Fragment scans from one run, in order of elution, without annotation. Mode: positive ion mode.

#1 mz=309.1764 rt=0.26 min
mz,intensity
84.085,100
86.100,19
128.074,42
130.089,60
142.090,33
147.116,18
164.110,21
168.105,24
194.120,20
210.113,14
212.130,36
225.125,45
228.126,21
230.142,15
246.135,16
256.120,25
273.146,24
274.130,25

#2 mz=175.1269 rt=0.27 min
mz,intensity
70.070,100
84.084,8
98.014,4
98.064,6
113.075,18
116.073,12
119.022,6
130.102,17
158.094,4

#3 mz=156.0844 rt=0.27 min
mz,intensity
68.986,4
81.049,15
82.017,7
82.057,26
83.064,54
86.997,6
93.049,34
95.064,21
105.007,13
110.074,100
111.060,12
123.019,9
131.022,8

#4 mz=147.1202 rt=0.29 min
mz,intensity
84.049,33
84.085,100
85.089,6
86.064,5
100.117,7
130.091,5

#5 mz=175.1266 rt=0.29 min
mz,intensity
70.070,100
84.965,13
86.066,5
86.995,5
98.012,4
98.064,8
101.014,5
105.008,16
113.011,6
113.075,14
116.072,12
119.021,16
120.023,4
130.100,21
131.006,7
131.025,12
149.033,9
162.997,5

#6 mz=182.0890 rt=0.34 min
mz,intensity
91.059,100
92.062,6
95.053,42
105.048,13
107.053,17
109.068,5
118.067,7
119.052,53
123.047,44
131.023,12
136.079,55
137.081,4
147.047,7
149.033,13
162.995,4

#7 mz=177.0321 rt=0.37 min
mz,intensity
70.070,76
84.964,100
86.996,25
98.063,12
100.995,9
102.973,16
105.008,26
110.978,12
113.011,34
113.074,41
114.058,10
116.074,10
116.989,11
121.037,13
123.018,10
131.022,54
146.998,10
149.031,36

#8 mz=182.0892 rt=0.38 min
mz,intensity
91.058,100
92.062,9
95.053,39
103.058,5
105.048,17
107.053,17
109.068,6
118.069,9
119.053,64
120.056,5
123.047,47
131.022,8
136.079,75
137.082,6
147.047,7
149.033,7

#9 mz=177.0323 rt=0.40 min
mz,intensity
70.070,54
84.964,100
86.997,43
96.992,9
97.994,8
98.064,11
98.980,14
103.029,15
105.006,26
113.012,18
113.075,24
121.037,6
123.016,17
128.991,8
131.021,75
149.033,55
159.017,8
160.082,7

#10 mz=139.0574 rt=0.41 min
mz,intensity
66.040,5
81.049,17
82.044,6
93.049,100
94.049,8
95.064,24
110.039,22
119.038,23
120.042,5
121.043,75
123.058,6
137.048,37
139.055,13

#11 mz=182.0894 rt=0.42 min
mz,intensity
91.058,100
92.062,8
95.053,41
103.058,5
105.048,13
107.053,19
109.068,4
118.068,6
119.053,53
120.057,4
123.047,42
136.079,69
147.047,5

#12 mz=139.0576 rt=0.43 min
mz,intensity
81.049,12
82.045,8
93.048,100
94.049,9
95.046,4
95.065,15
110.039,27
119.039,33
121.043,68
122.046,6
137.049,52

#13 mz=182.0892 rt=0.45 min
mz,intensity
77.044,4
91.058,100
92.062,6
95.053,44
105.048,14
107.053,17
109.068,4
118.069,6
119.053,56
123.047,43
136.079,67
137.082,5
147.047,6

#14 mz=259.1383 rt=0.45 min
mz,intensity
84.047,6
84.085,100
86.100,18
110.074,7
114.059,5
130.053,9
130.091,10
131.022,5
132.106,18
142.051,13
149.034,7
162.061,6
168.105,18
170.084,25
184.075,6
195.116,56
213.126,48
214.128,8

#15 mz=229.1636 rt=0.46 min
mz,intensity
70.070,23
84.084,7
96.085,5
100.080,9
114.059,10
116.074,12
117.008,7
123.017,5
125.075,7
136.101,6
142.090,100
143.094,7
159.017,4
177.028,5
187.011,6
196.063,14
205.023,9
227.143,14

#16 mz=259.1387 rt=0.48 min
mz,intensity
84.046,4
84.085,100
86.100,23
110.074,5
114.058,11
130.052,8
131.023,6
132.104,12
140.074,4
142.052,6
143.021,4
149.032,6
168.105,14
170.083,16
195.116,43
196.119,4
213.126,38
254.054,5

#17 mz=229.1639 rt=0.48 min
mz,intensity
70.069,18
84.085,9
86.100,8
100.079,18
114.059,12
114.097,10
116.073,12
117.007,9
124.080,7
131.021,6
135.095,11
142.090,100
149.110,9
159.017,8
184.134,6
196.062,10
205.021,13
227.142,21

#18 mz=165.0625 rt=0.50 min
mz,intensity
77.043,16
84.965,17
91.057,26
95.053,100
103.046,19
104.052,38
105.048,70
116.037,14
116.054,18
117.046,15
119.052,43
123.048,51
124.053,20
133.055,50
144.032,11
149.050,27
159.034,47
160.041,21

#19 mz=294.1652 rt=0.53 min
mz,intensity
86.100,14
88.043,15
128.110,15
161.071,20
162.059,22
194.034,23
196.048,32
204.018,17
212.131,17
222.027,59
230.141,100
236.044,21
238.058,24
240.038,21
250.022,34
258.135,39
264.036,19
276.147,27

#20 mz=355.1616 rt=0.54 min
mz,intensity
86.101,72
132.105,100
133.108,5
162.059,52
163.061,5

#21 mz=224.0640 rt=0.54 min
mz,intensity
116.052,11
134.063,19
144.048,21
162.058,100
163.062,7
164.037,7

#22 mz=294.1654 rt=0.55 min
mz,intensity
86.101,16
88.044,13
144.105,15
161.072,20
162.058,24
194.033,18
196.049,32
204.017,18
212.131,25
222.028,54
230.141,100
236.042,17
238.058,23
240.038,26
250.022,30
258.136,35
264.037,25
276.147,27

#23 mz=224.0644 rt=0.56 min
mz,intensity
106.069,5
116.053,13
134.063,23
144.048,16
162.058,100
163.062,6
164.037,10

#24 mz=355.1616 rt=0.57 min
mz,intensity
86.101,74
110.075,4
132.106,100
133.109,7
138.060,5
162.058,62
163.059,6
206.048,4

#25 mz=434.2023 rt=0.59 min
mz,intensity
72.087,13
112.116,15
127.091,47
159.060,15
162.060,22
169.100,100
170.102,13
201.072,78
240.174,15
257.201,15
272.143,34
289.169,27
306.133,20
323.162,52
347.159,19
374.170,20
392.179,40
416.181,20

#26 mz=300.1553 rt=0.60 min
mz,intensity
84.085,11
103.056,10
110.073,11
116.075,7
121.068,100
122.071,12
144.070,6
150.094,12
152.074,6
156.081,8
162.059,21
184.066,8
219.997,9
238.007,8
254.062,12
256.016,6
264.126,9
282.135,37

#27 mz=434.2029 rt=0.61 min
mz,intensity
127.090,45
151.088,16
156.078,12
159.062,18
162.057,21
169.100,100
201.072,63
202.076,13
235.060,20
240.171,20
257.201,13
272.144,21
289.170,14
306.127,15
323.157,34
392.178,39
416.179,33
417.166,19

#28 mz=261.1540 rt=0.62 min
mz,intensity
84.049,22
84.085,100
86.101,54
110.077,12
129.006,16
130.053,25
130.091,46
148.064,14
168.103,16
170.083,15
178.097,12
195.116,49
213.125,23
236.045,19
238.053,13
246.091,27
254.058,54
255.057,14

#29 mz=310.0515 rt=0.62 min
mz,intensity
84.086,51
110.073,16
119.051,14
128.075,24
130.052,18
130.089,21
136.079,54
146.062,39
150.059,18
162.058,34
219.995,62
225.125,24
236.042,14
238.005,100
254.054,21
256.016,44
264.035,16
274.132,22

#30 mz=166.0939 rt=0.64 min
mz,intensity
79.058,4
84.964,4
91.058,7
93.074,8
95.054,6
103.058,69
104.057,8
105.049,12
120.084,100
121.087,7
133.055,7
159.035,9

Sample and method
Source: Mus musculus
Instrument: impact
Preparation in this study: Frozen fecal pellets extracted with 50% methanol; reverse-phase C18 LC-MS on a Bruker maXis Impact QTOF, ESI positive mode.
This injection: health: healthy; infection phase: post; method: LC-MS C18 positive ESI, maXis Impact; material: feces; treatment: uninfected control; extract: 50% methanol; latitude and longitude as deposited: 32.84 N, 117.26 W; time: day 10 post-infection
